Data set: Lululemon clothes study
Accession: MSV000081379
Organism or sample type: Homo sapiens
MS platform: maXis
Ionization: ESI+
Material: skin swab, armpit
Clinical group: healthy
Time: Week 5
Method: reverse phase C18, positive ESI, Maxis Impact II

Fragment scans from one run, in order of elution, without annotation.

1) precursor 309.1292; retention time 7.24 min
| m/z | rel. int. |
|---|---|
| 309.1301 | 100 |
| 212.1707 | 21 |
| 167.1436 | 20 |
| 161.0771 | 17 |
| 248.0312 | 17 |
| 307.1513 | 17 |
| 257.1813 | 16 |
| 258.8864 | 15 |
| 135.0987 | 13 |

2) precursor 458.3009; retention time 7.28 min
| m/z | rel. int. |
|---|---|
| 458.3037 | 100 |
| 199.1241 | 14 |
| 99.0744 | 11 |
| 305.8703 | 11 |
| 157.1185 | 11 |
| 99.1010 | 11 |
| 271.9474 | 11 |
| 306.8672 | 10 |
| 455.7953 | 9 |
| 101.1034 | 9 |
| 174.0754 | 9 |
| 195.1035 | 9 |
| 455.3035 | 9 |
| 177.8424 | 8 |
| 445.7296 | 8 |
| 447.3076 | 8 |
| 145.1274 | 8 |
| 313.1788 | 8 |
| 411.2574 | 8 |
| 448.3022 | 8 |
| 194.9756 | 7 |
| 456.2044 | 7 |

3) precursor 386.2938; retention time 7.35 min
| m/z | rel. int. |
|---|---|
| 117.0919 | 100 |
| 175.1321 | 67 |
| 233.1731 | 56 |
| 101.0940 | 34 |
| 115.1100 | 28 |
| 115.0693 | 23 |
| 135.1057 | 23 |
| 291.2133 | 21 |
| 118.0925 | 19 |
| 284.7144 | 18 |
| 173.1544 | 18 |
| 233.2294 | 17 |
| 119.0966 | 15 |
| 144.0114 | 15 |
| 147.0191 | 15 |
| 116.0927 | 15 |
| 171.1371 | 14 |
| 173.1071 | 12 |
| 251.1995 | 11 |
| 229.9141 | 11 |
| 99.0811 | 10 |
| 309.2298 | 10 |

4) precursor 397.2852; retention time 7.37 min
| m/z | rel. int. |
|---|---|
| 173.1528 | 100 |
| 81.0314 | 93 |
| 115.1119 | 67 |
| 349.2612 | 61 |
| 175.1329 | 60 |
| 290.2352 | 45 |
| 176.1415 | 39 |
| 214.1537 | 39 |
| 397.2821 | 38 |
| 191.1626 | 37 |
| 369.2620 | 37 |
| 107.0733 | 36 |
| 115.0717 | 35 |
| 175.1913 | 35 |
| 367.2996 | 35 |
| 233.2813 | 34 |
| 231.1975 | 31 |
| 263.1560 | 30 |
| 307.2511 | 30 |
| 331.1422 | 30 |
| 117.0880 | 29 |
| 234.2130 | 29 |

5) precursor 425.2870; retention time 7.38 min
| m/z | rel. int. |
|---|---|
| 425.2883 | 100 |
| 192.9980 | 10 |
| 190.8791 | 9 |
| 249.8349 | 8 |
| 406.2929 | 8 |
| 415.2897 | 8 |
| 415.7606 | 8 |
| 309.1495 | 8 |
| 365.1464 | 8 |
| 415.2450 | 8 |
| 137.0991 | 7 |
| 177.0174 | 7 |
| 299.1985 | 7 |
| 414.7582 | 7 |
| 264.9455 | 7 |
| 414.2473 | 7 |
| 174.8988 | 6 |
| 115.1335 | 6 |
| 232.8557 | 6 |
| 252.0653 | 6 |
| 309.0970 | 5 |
| 397.2240 | 5 |

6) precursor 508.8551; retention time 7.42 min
| m/z | rel. int. |
|---|---|
| 166.0897 | 100 |
| 207.0503 | 93 |
| 373.2123 | 88 |
| 254.1342 | 80 |
| 89.0602 | 68 |
| 441.3176 | 68 |
| 493.3063 | 68 |
| 199.0960 | 66 |
| 295.0250 | 66 |
| 117.9433 | 61 |
| 365.1388 | 61 |
| 427.9081 | 61 |
| 481.2639 | 61 |
| 419.2244 | 59 |
| 427.3521 | 59 |
| 443.2944 | 59 |
| 299.3024 | 56 |
| 351.1945 | 56 |
| 494.4082 | 56 |
| 153.1178 | 54 |
| 327.2003 | 54 |
| 489.7697 | 54 |

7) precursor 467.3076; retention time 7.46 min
| m/z | rel. int. |
|---|---|
| 467.3073 | 100 |
| 233.1715 | 22 |
| 465.3201 | 15 |
| 85.1022 | 14 |
| 437.2400 | 14 |
| 175.0940 | 13 |
| 276.1346 | 13 |
| 157.1175 | 12 |
| 456.8206 | 12 |
| 99.0858 | 12 |
| 175.1320 | 12 |
| 378.2271 | 11 |
| 188.0177 | 11 |
| 141.1629 | 11 |
| 447.9698 | 11 |
| 89.0593 | 10 |
| 97.1050 | 10 |
| 133.1018 | 10 |
| 460.7054 | 10 |
| 211.2475 | 10 |
| 294.9501 | 10 |
| 437.2949 | 10 |

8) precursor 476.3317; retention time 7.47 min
| m/z | rel. int. |
|---|---|
| 157.1223 | 100 |
| 117.0911 | 70 |
| 99.0793 | 60 |
| 291.2153 | 25 |
| 429.2907 | 24 |
| 193.1449 | 23 |
| 353.2244 | 23 |
| 115.0744 | 22 |
| 177.1353 | 22 |
| 233.1729 | 22 |
| 175.1336 | 21 |
| 215.1559 | 19 |
| 235.1652 | 18 |
| 206.0317 | 16 |
| 273.2038 | 16 |
| 404.7535 | 16 |
| 139.0673 | 16 |
| 117.9651 | 15 |
| 206.1489 | 14 |
| 363.1745 | 14 |
| 205.0267 | 14 |
| 293.2016 | 14 |

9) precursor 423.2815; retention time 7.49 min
| m/z | rel. int. |
|---|---|
| 115.1121 | 100 |
| 423.2781 | 85 |
| 233.1708 | 73 |
| 175.1310 | 56 |
| 231.1868 | 49 |
| 291.2150 | 47 |
| 117.0894 | 42 |
| 231.2236 | 32 |
| 89.0602 | 30 |
| 318.2423 | 30 |
| 101.0941 | 28 |
| 99.0812 | 27 |
| 173.1528 | 27 |
| 393.2135 | 27 |
| 407.3386 | 27 |
| 177.1092 | 25 |
| 160.1283 | 24 |
| 232.1906 | 24 |
| 251.1776 | 24 |
| 289.2462 | 24 |
| 369.2657 | 24 |
| 419.9250 | 24 |

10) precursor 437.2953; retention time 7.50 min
| m/z | rel. int. |
|---|---|
| 437.2987 | 100 |
| 173.1554 | 10 |
| 214.1595 | 6 |
| 97.1010 | 5 |
| 435.2930 | 5 |
| 177.1430 | 4 |
| 99.0772 | 4 |
| 116.1121 | 4 |
| 231.1903 | 4 |
| 312.2209 | 4 |
| 115.1123 | 4 |
| 389.2298 | 4 |
| 81.0384 | 4 |
| 232.1967 | 4 |
| 401.2389 | 4 |
| 219.1161 | 3 |
| 407.2770 | 3 |
| 347.2905 | 3 |
| 377.2358 | 3 |
| 117.0905 | 3 |
| 430.3090 | 3 |

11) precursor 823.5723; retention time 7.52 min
| m/z | rel. int. |
|---|---|
| 823.5763 | 100 |
| 117.0928 | 7 |
| 448.9817 | 6 |
| 219.0013 | 5 |
| 173.1516 | 5 |
| 177.1050 | 5 |
| 329.9512 | 4 |
| 618.3582 | 4 |
| 694.9705 | 4 |
| 241.1177 | 4 |
| 289.2185 | 4 |
| 191.1682 | 4 |
| 231.2005 | 3 |
| 821.5342 | 3 |
| 821.5799 | 3 |
| 459.2942 | 3 |
| 819.5833 | 3 |
| 261.1506 | 3 |
| 480.1963 | 3 |
| 743.5549 | 3 |
| 437.3482 | 3 |
| 811.7913 | 3 |

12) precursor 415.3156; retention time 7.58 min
| m/z | rel. int. |
|---|---|
| 117.0912 | 100 |
| 175.1328 | 56 |
| 115.1107 | 52 |
| 173.1528 | 29 |
| 233.1742 | 25 |
| 115.0759 | 24 |
| 118.0921 | 24 |
| 99.0806 | 16 |
| 251.1868 | 13 |
| 135.1102 | 13 |
| 234.1755 | 12 |
| 291.2197 | 10 |
| 176.1400 | 9 |
| 349.2636 | 8 |
| 101.0976 | 8 |
| 119.0770 | 7 |
| 173.1196 | 6 |
| 271.1826 | 6 |
| 116.1146 | 6 |
| 235.1768 | 6 |
| 174.1533 | 6 |
| 187.0273 | 6 |

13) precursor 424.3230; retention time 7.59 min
| m/z | rel. int. |
|---|---|
| 115.1115 | 100 |
| 117.0906 | 99 |
| 175.1319 | 73 |
| 173.1530 | 72 |
| 233.1755 | 44 |
| 81.0308 | 25 |
| 231.1923 | 16 |
| 369.2634 | 15 |
| 291.2167 | 12 |
| 176.1381 | 11 |
| 118.0924 | 11 |
| 174.1524 | 11 |
| 101.0961 | 11 |
| 313.1926 | 11 |
| 173.1223 | 9 |
| 289.2381 | 8 |
| 115.0796 | 7 |
| 389.2532 | 7 |
| 99.0786 | 7 |
| 232.1964 | 7 |
| 407.2998 | 7 |
| 116.1123 | 7 |

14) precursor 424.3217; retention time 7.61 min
| m/z | rel. int. |
|---|---|
| 173.1534 | 100 |
| 115.1116 | 64 |
| 175.1320 | 57 |
| 231.1962 | 54 |
| 117.0925 | 44 |
| 233.1726 | 38 |
| 185.1301 | 29 |
| 81.0299 | 28 |
| 405.3578 | 28 |
| 136.1028 | 25 |
| 115.0727 | 20 |
| 311.2221 | 19 |
| 195.1231 | 16 |
| 235.1860 | 15 |
| 243.1750 | 15 |
| 347.2828 | 15 |
| 189.1506 | 14 |
| 249.2090 | 14 |
| 368.2655 | 14 |
| 197.1141 | 14 |
| 101.0933 | 14 |
| 124.0478 | 14 |

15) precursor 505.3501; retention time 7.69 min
| m/z | rel. int. |
|---|---|
| 157.1221 | 100 |
| 215.1639 | 33 |
| 117.0920 | 32 |
| 99.0810 | 31 |
| 175.1332 | 28 |
| 427.3369 | 26 |
| 100.0847 | 23 |
| 115.0747 | 22 |
| 372.2010 | 18 |
| 429.2861 | 17 |
| 503.3460 | 16 |
| 206.1371 | 16 |
| 291.2175 | 16 |
| 134.1006 | 15 |
| 132.9684 | 14 |
| 235.1572 | 14 |
| 455.2523 | 14 |
| 81.0306 | 14 |
| 177.1260 | 14 |
| 81.0416 | 13 |
| 160.1408 | 13 |
| 99.0633 | 12 |

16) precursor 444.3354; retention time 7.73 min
| m/z | rel. int. |
|---|---|
| 117.0905 | 100 |
| 175.1325 | 72 |
| 233.1746 | 69 |
| 115.1116 | 48 |
| 173.1532 | 32 |
| 234.1781 | 21 |
| 118.0933 | 18 |
| 116.1155 | 17 |
| 291.2139 | 14 |
| 115.0759 | 14 |
| 176.1376 | 14 |
| 99.0792 | 10 |
| 97.0676 | 9 |
| 309.2321 | 8 |
| 310.2358 | 8 |
| 349.2627 | 8 |
| 176.1071 | 7 |
| 101.0952 | 7 |
| 159.1117 | 7 |
| 96.0519 | 7 |
| 426.3398 | 7 |
| 112.9874 | 7 |

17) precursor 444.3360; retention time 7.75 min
| m/z | rel. int. |
|---|---|
| 117.0907 | 100 |
| 175.1329 | 78 |
| 115.1107 | 54 |
| 233.1748 | 32 |
| 173.1547 | 29 |
| 291.2177 | 21 |
| 115.0754 | 17 |
| 174.1525 | 12 |
| 99.0801 | 12 |
| 176.1353 | 12 |
| 234.1784 | 9 |
| 309.2289 | 9 |
| 118.0939 | 9 |
| 349.2656 | 8 |
| 251.1832 | 7 |
| 157.1177 | 7 |
| 101.0956 | 6 |
| 231.1928 | 6 |
| 159.1389 | 5 |
| 407.3075 | 5 |
| 116.0821 | 4 |
| 176.1700 | 4 |

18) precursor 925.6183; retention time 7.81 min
| m/z | rel. int. |
|---|---|
| 922.0070 | 100 |
| 925.6219 | 36 |
| 923.0190 | 26 |
| 789.9818 | 18 |
| 677.9757 | 14 |
| 431.9545 | 12 |
| 248.9353 | 11 |
| 451.9679 | 11 |
| 286.2792 | 10 |
| 232.9042 | 10 |
| 565.9442 | 10 |
| 790.9770 | 10 |
| 238.9531 | 9 |
| 250.8904 | 9 |
| 658.0060 | 9 |
| 383.9373 | 8 |
| 299.9262 | 8 |
| 441.9409 | 8 |
| 543.9447 | 8 |
| 679.9944 | 8 |
| 258.9568 | 8 |
| 657.9447 | 8 |

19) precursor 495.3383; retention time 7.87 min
| m/z | rel. int. |
|---|---|
| 495.3403 | 100 |
| 173.1539 | 6 |
| 115.1116 | 5 |
| 174.1569 | 4 |
| 233.1769 | 3 |
| 429.2798 | 3 |
| 289.2318 | 3 |
| 405.7632 | 3 |
| 101.0966 | 3 |
| 185.1340 | 3 |
| 493.3354 | 3 |
| 81.0322 | 2 |
| 274.1984 | 2 |
| 389.2548 | 2 |
| 117.0947 | 2 |
| 234.1794 | 2 |
| 426.2783 | 2 |
| 487.5025 | 2 |
| 311.2083 | 2 |
| 231.1938 | 2 |
| 77.0602 | 2 |
| 87.0606 | 2 |

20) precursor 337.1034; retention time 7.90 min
| m/z | rel. int. |
|---|---|
| 337.1013 | 100 |
| 321.2623 | 19 |
| 308.9187 | 18 |
| 335.3011 | 13 |
| 294.8986 | 11 |

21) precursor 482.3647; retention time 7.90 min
| m/z | rel. int. |
|---|---|
| 173.1532 | 100 |
| 117.0909 | 93 |
| 115.1110 | 84 |
| 175.1331 | 66 |
| 81.0315 | 49 |
| 233.1742 | 49 |
| 231.1962 | 43 |
| 116.1137 | 23 |
| 101.0943 | 21 |
| 291.2203 | 21 |
| 174.1565 | 19 |
| 115.0758 | 13 |
| 232.1980 | 13 |
| 185.1336 | 12 |
| 429.2829 | 12 |
| 309.2240 | 11 |
| 371.2419 | 11 |
| 234.1770 | 10 |
| 251.1856 | 10 |
| 272.1973 | 10 |
| 176.1375 | 10 |
| 289.2368 | 10 |

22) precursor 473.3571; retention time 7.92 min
| m/z | rel. int. |
|---|---|
| 117.0909 | 100 |
| 115.1109 | 71 |
| 175.1316 | 64 |
| 233.1736 | 43 |
| 173.1527 | 37 |
| 291.2164 | 13 |
| 115.0770 | 9 |
| 118.0917 | 8 |
| 99.0770 | 8 |
| 174.1571 | 7 |
| 108.0904 | 7 |
| 251.1869 | 7 |
| 309.2273 | 6 |
| 367.2647 | 6 |
| 292.2199 | 6 |
| 97.0990 | 6 |
| 100.0788 | 6 |
| 116.9419 | 5 |
| 407.3077 | 5 |
| 175.1658 | 5 |
| 176.0992 | 5 |
| 249.2183 | 5 |

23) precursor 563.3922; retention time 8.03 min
| m/z | rel. int. |
|---|---|
| 157.1220 | 100 |
| 117.0907 | 46 |
| 99.0788 | 37 |
| 175.1351 | 34 |
| 101.0945 | 30 |
| 81.0309 | 27 |
| 158.1247 | 20 |
| 159.1410 | 19 |
| 233.1755 | 19 |
| 206.1389 | 18 |
| 215.1623 | 18 |
| 353.2353 | 18 |
| 115.0751 | 17 |
| 255.1566 | 16 |
| 429.2736 | 14 |
| 291.2153 | 13 |
| 481.7812 | 12 |
| 175.1122 | 11 |
| 487.3438 | 11 |
| 561.4053 | 11 |
| 99.0455 | 10 |
| 469.3173 | 10 |

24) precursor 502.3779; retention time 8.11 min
| m/z | rel. int. |
|---|---|
| 117.0900 | 100 |
| 175.1324 | 76 |
| 115.1111 | 74 |
| 173.1518 | 54 |
| 233.1734 | 54 |
| 291.2146 | 29 |
| 349.2585 | 20 |
| 234.1775 | 18 |
| 115.0735 | 17 |
| 173.1185 | 14 |
| 350.2651 | 13 |
| 101.0952 | 12 |
| 135.1001 | 11 |
| 231.1986 | 10 |
| 367.2667 | 10 |
| 118.0947 | 10 |
| 407.2970 | 10 |
| 159.1414 | 9 |
| 233.2906 | 9 |
| 116.1150 | 9 |
| 77.0655 | 9 |
| 157.1245 | 8 |

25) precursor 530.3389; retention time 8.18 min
| m/z | rel. int. |
|---|---|
| 530.3426 | 100 |
| 115.1117 | 97 |
| 117.0897 | 53 |
| 307.1047 | 52 |
| 207.0142 | 34 |
| 211.0286 | 33 |
| 249.0647 | 32 |
| 365.1471 | 32 |
| 396.2681 | 32 |
| 289.0912 | 29 |
| 523.2907 | 29 |
| 202.1084 | 28 |
| 247.0454 | 27 |
| 347.1644 | 26 |
| 209.0251 | 25 |
| 174.0518 | 25 |
| 478.2386 | 25 |
| 231.0481 | 23 |
| 249.0433 | 22 |
| 275.0698 | 22 |
| 347.1199 | 22 |
| 463.1474 | 22 |

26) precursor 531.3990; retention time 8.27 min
| m/z | rel. int. |
|---|---|
| 117.0908 | 100 |
| 175.1316 | 76 |
| 115.1126 | 68 |
| 173.1535 | 66 |
| 115.0723 | 37 |
| 291.2182 | 29 |
| 233.1756 | 29 |
| 159.1359 | 23 |
| 234.1780 | 19 |
| 174.1587 | 16 |
| 349.2540 | 15 |
| 101.0773 | 13 |
| 118.0939 | 13 |
| 425.3166 | 13 |
| 157.1272 | 12 |
| 158.1284 | 12 |
| 350.2631 | 11 |
| 101.0929 | 11 |
| 231.1960 | 11 |
| 117.0193 | 10 |
| 102.0944 | 10 |
| 406.1439 | 9 |

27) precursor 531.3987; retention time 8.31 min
| m/z | rel. int. |
|---|---|
| 117.0904 | 100 |
| 115.1119 | 92 |
| 175.1330 | 67 |
| 173.1533 | 49 |
| 233.1752 | 36 |
| 291.2173 | 21 |
| 115.0755 | 13 |
| 118.0946 | 10 |
| 176.1355 | 9 |
| 101.0957 | 9 |
| 231.1925 | 9 |
| 174.1549 | 8 |
| 349.2582 | 8 |
| 135.1014 | 7 |
| 234.1773 | 5 |
| 99.0792 | 4 |
| 157.1205 | 4 |
| 425.3109 | 4 |
| 367.2719 | 4 |
| 116.1138 | 4 |
| 159.1357 | 4 |
| 251.1821 | 4 |

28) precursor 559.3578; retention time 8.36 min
| m/z | rel. int. |
|---|---|
| 559.3594 | 100 |
| 115.1117 | 87 |
| 117.0911 | 66 |
| 173.1544 | 48 |
| 249.0615 | 38 |
| 247.0481 | 35 |
| 175.1350 | 35 |
| 291.0876 | 33 |
| 161.0097 | 26 |
| 160.9746 | 26 |
| 209.0304 | 26 |
| 262.0621 | 23 |
| 407.2932 | 23 |
| 553.3679 | 23 |
| 191.0255 | 22 |
| 349.2534 | 22 |
| 231.0694 | 21 |
| 233.1752 | 20 |
| 551.3881 | 20 |
| 248.0598 | 19 |
| 116.1143 | 19 |
| 263.0916 | 18 |

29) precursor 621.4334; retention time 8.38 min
| m/z | rel. int. |
|---|---|
| 157.1233 | 100 |
| 553.3765 | 86 |
| 233.1785 | 70 |
| 215.1623 | 69 |
| 553.8794 | 62 |
| 117.0903 | 55 |
| 235.1588 | 48 |
| 371.2386 | 48 |
| 99.0789 | 47 |
| 115.0750 | 47 |
| 81.0326 | 41 |
| 527.3610 | 39 |
| 585.3939 | 38 |
| 175.1305 | 36 |
| 349.2589 | 36 |
| 157.0985 | 32 |
| 430.2870 | 28 |
| 529.3671 | 28 |
| 159.1384 | 27 |
| 99.1225 | 27 |
| 173.1518 | 27 |
| 543.9172 | 27 |

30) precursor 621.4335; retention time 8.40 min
| m/z | rel. int. |
|---|---|
| 157.1205 | 100 |
| 117.0905 | 75 |
| 215.1642 | 57 |
| 553.3829 | 42 |
| 99.0815 | 37 |
| 233.1736 | 32 |
| 331.2487 | 31 |
| 175.1331 | 30 |
| 371.2421 | 25 |
| 216.1661 | 25 |
| 115.0743 | 21 |
| 554.3830 | 20 |
| 429.2810 | 19 |
| 177.1137 | 17 |
| 488.3167 | 16 |
| 206.1367 | 16 |
| 234.1791 | 15 |
| 291.2124 | 15 |
| 265.1953 | 14 |
| 84.0892 | 14 |
| 101.0932 | 14 |
| 527.3898 | 14 |

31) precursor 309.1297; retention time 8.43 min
| m/z | rel. int. |
|---|---|
| 309.1327 | 100 |
| 172.9345 | 19 |
| 307.1537 | 19 |
| 204.1976 | 12 |
| 282.8363 | 8 |
| 114.8389 | 4 |

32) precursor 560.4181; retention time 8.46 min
| m/z | rel. int. |
|---|---|
| 117.0906 | 100 |
| 175.1335 | 71 |
| 115.1106 | 69 |
| 173.1532 | 59 |
| 233.1749 | 39 |
| 291.2173 | 22 |
| 234.1768 | 17 |
| 101.0938 | 12 |
| 115.0759 | 11 |
| 367.2425 | 10 |
| 174.1578 | 10 |
| 541.3948 | 9 |
| 99.0790 | 9 |
| 407.3185 | 9 |
| 116.1147 | 8 |
| 349.2578 | 8 |
| 465.3416 | 7 |
| 175.1640 | 7 |
| 232.1998 | 7 |
| 231.1965 | 6 |
| 523.3864 | 6 |
| 173.1241 | 6 |

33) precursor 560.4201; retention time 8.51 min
| m/z | rel. int. |
|---|---|
| 117.0911 | 100 |
| 115.1120 | 70 |
| 173.1544 | 70 |
| 175.1335 | 64 |
| 233.1760 | 38 |
| 291.2188 | 12 |
| 115.0757 | 11 |
| 349.2589 | 7 |
| 118.0943 | 7 |
| 234.1788 | 7 |
| 101.0961 | 6 |
| 231.1947 | 6 |
| 116.1139 | 6 |
| 174.1577 | 6 |
| 176.1355 | 6 |
| 159.1382 | 5 |
| 309.2271 | 5 |
| 407.2989 | 4 |
| 135.1016 | 4 |
| 465.3366 | 3 |
| 523.3866 | 3 |
| 99.0796 | 3 |

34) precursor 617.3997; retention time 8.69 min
| m/z | rel. int. |
|---|---|
| 617.3955 | 100 |
| 115.1115 | 79 |
| 173.1550 | 79 |
| 247.0477 | 64 |
| 613.9323 | 60 |
| 291.2144 | 59 |
| 207.0146 | 50 |
| 191.0013 | 47 |
| 117.0883 | 41 |
| 209.0311 | 41 |
| 251.0577 | 41 |
| 231.1945 | 39 |
| 249.0546 | 38 |
| 483.2250 | 35 |
| 233.1721 | 34 |
| 523.3976 | 31 |
| 209.0063 | 30 |
| 290.2522 | 29 |
| 191.0188 | 27 |
| 223.0335 | 27 |
| 249.2089 | 27 |
| 405.2901 | 27 |

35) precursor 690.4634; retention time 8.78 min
| m/z | rel. int. |
|---|---|
| 690.4668 | 100 |
| 639.4358 | 87 |
| 611.4197 | 47 |
| 639.9378 | 43 |
| 585.4008 | 29 |
| 611.2558 | 26 |
| 604.3676 | 25 |
| 688.4476 | 25 |
| 176.1385 | 24 |
| 496.3308 | 23 |
| 686.8235 | 22 |
| 622.4039 | 21 |
| 132.0969 | 18 |
| 658.4088 | 18 |
| 302.1682 | 18 |
| 153.0559 | 17 |
| 669.4664 | 17 |
| 117.0860 | 16 |
| 631.4390 | 16 |
| 640.4073 | 16 |
| 456.7484 | 16 |
| 608.9489 | 16 |

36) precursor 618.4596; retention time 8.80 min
| m/z | rel. int. |
|---|---|
| 117.0907 | 100 |
| 173.1535 | 77 |
| 115.1113 | 77 |
| 175.1319 | 60 |
| 233.1743 | 43 |
| 291.2150 | 25 |
| 115.0745 | 15 |
| 349.2577 | 13 |
| 101.0943 | 13 |
| 231.1978 | 12 |
| 174.1545 | 9 |
| 116.1155 | 7 |
| 99.0802 | 7 |
| 176.1360 | 7 |
| 407.2981 | 6 |
| 159.1382 | 6 |
| 367.2742 | 5 |
| 232.1989 | 5 |
| 465.3407 | 5 |
| 234.1757 | 5 |
| 135.1035 | 5 |
| 173.1169 | 4 |

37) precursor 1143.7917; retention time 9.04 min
| m/z | rel. int. |
|---|---|
| 1141.8137 | 100 |
| 687.9629 | 32 |
| 670.4727 | 21 |
| 747.9155 | 21 |
| 249.0610 | 17 |
| 1140.5249 | 17 |
| 289.2385 | 13 |
| 1007.7300 | 13 |
| 686.9448 | 13 |
| 1143.7891 | 12 |
| 416.1746 | 10 |
| 467.7011 | 4 |

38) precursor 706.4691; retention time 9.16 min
| m/z | rel. int. |
|---|---|
| 706.4738 | 100 |
| 173.1533 | 56 |
| 115.1118 | 46 |
| 117.0915 | 30 |
| 704.4753 | 25 |
| 365.1375 | 21 |
| 231.1948 | 20 |
| 174.1590 | 13 |
| 233.1725 | 13 |
| 135.1061 | 11 |
| 601.4123 | 11 |
| 466.3587 | 11 |
| 505.3582 | 11 |
| 295.1558 | 10 |
| 116.1132 | 10 |
| 541.2653 | 9 |
| 97.1012 | 9 |
| 349.2555 | 9 |
| 368.1408 | 9 |
| 407.2977 | 9 |
| 175.1306 | 9 |
| 208.9983 | 9 |

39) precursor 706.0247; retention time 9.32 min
| m/z | rel. int. |
|---|---|
| 117.0908 | 100 |
| 173.1537 | 94 |
| 115.1109 | 73 |
| 175.1325 | 55 |
| 233.1761 | 49 |
| 231.1945 | 40 |
| 349.2596 | 31 |
| 174.1568 | 27 |
| 157.1234 | 16 |
| 115.0747 | 16 |
| 291.2174 | 15 |
| 191.1666 | 14 |
| 408.3123 | 13 |
| 118.0773 | 13 |
| 217.1782 | 11 |
| 367.2661 | 10 |
| 116.1163 | 10 |
| 118.0911 | 10 |
| 247.1726 | 10 |
| 189.1468 | 10 |
| 232.2002 | 10 |
| 234.2068 | 9 |

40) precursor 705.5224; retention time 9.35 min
| m/z | rel. int. |
|---|---|
| 173.1542 | 100 |
| 175.1328 | 96 |
| 117.0907 | 94 |
| 115.1109 | 89 |
| 233.1756 | 67 |
| 231.1961 | 28 |
| 291.2162 | 21 |
| 349.2586 | 18 |
| 407.3038 | 18 |
| 101.0958 | 16 |
| 174.1589 | 15 |
| 251.1822 | 12 |
| 234.1787 | 11 |
| 176.1340 | 10 |
| 116.1135 | 10 |
| 273.2199 | 10 |
| 115.0751 | 10 |
| 189.1488 | 10 |
| 102.0971 | 9 |
| 465.3466 | 9 |
| 118.0940 | 9 |
| 249.1995 | 9 |

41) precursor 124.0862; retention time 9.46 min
| m/z | rel. int. |
|---|---|
| 124.0856 | 100 |
| 123.0926 | 22 |
| 124.2941 | 4 |

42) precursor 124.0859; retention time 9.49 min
| m/z | rel. int. |
|---|---|
| 124.0852 | 100 |
| 123.0893 | 21 |
| 124.1255 | 21 |
| 124.0368 | 12 |

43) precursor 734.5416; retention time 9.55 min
| m/z | rel. int. |
|---|---|
| 115.1109 | 100 |
| 173.1535 | 96 |
| 117.0909 | 69 |
| 175.1319 | 46 |
| 233.1763 | 38 |
| 115.0754 | 28 |
| 231.1945 | 21 |
| 159.1369 | 16 |
| 174.1542 | 15 |
| 116.1153 | 15 |
| 291.2159 | 14 |
| 292.2181 | 13 |
| 191.1647 | 12 |
| 465.3357 | 11 |
| 349.2584 | 11 |
| 173.1804 | 10 |
| 466.3206 | 10 |
| 176.1386 | 10 |
| 289.2385 | 9 |
| 101.0959 | 9 |
| 367.2739 | 9 |
| 234.1838 | 8 |

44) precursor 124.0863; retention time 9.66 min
| m/z | rel. int. |
|---|---|
| 124.0896 | 100 |
| 79.9379 | 25 |

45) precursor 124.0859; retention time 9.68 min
| m/z | rel. int. |
|---|---|
| 124.0863 | 100 |
| 83.0624 | 22 |

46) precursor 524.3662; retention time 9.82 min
| m/z | rel. int. |
|---|---|
| 522.5983 | 100 |
| 173.1536 | 24 |
| 233.1741 | 19 |
| 81.0305 | 18 |
| 175.1393 | 15 |
| 174.1552 | 12 |
| 299.3552 | 10 |
| 231.2025 | 9 |
| 408.3066 | 9 |
| 173.1152 | 8 |
| 116.1143 | 8 |
| 251.0515 | 8 |
| 291.2291 | 8 |
| 379.2577 | 8 |
| 101.0935 | 7 |
| 100.0788 | 7 |
| 521.8295 | 7 |
| 285.8618 | 7 |
| 117.0920 | 7 |
| 298.3485 | 7 |
| 185.1287 | 6 |
| 270.3137 | 6 |

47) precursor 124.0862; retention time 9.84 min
| m/z | rel. int. |
|---|---|
| 124.0862 | 100 |
| 113.8931 | 5 |

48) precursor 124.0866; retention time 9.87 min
| m/z | rel. int. |
|---|---|
| 124.0872 | 100 |
| 123.0948 | 10 |
| 123.0496 | 8 |

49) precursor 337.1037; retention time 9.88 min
| m/z | rel. int. |
|---|---|
| 337.1071 | 100 |
| 132.9925 | 27 |
| 335.1841 | 16 |
| 184.8766 | 14 |
| 298.8167 | 12 |
| 275.1291 | 12 |
| 223.0215 | 11 |
| 223.0572 | 9 |
| 271.9178 | 5 |

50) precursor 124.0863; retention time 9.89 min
| m/z | rel. int. |
|---|---|
| 124.0860 | 100 |
| 105.9542 | 11 |

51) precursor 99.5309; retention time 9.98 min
| m/z | rel. int. |
|---|---|
| 74.9388 | 100 |
| 97.0095 | 98 |
| 79.0190 | 90 |
| 79.0005 | 88 |
| 97.0243 | 88 |
| 88.0202 | 80 |
| 84.9460 | 52 |

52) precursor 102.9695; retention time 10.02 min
| m/z | rel. int. |
|---|---|
| 84.9590 | 100 |
| 102.9707 | 71 |
| 97.0257 | 32 |
| 88.0145 | 30 |
| 85.9603 | 15 |
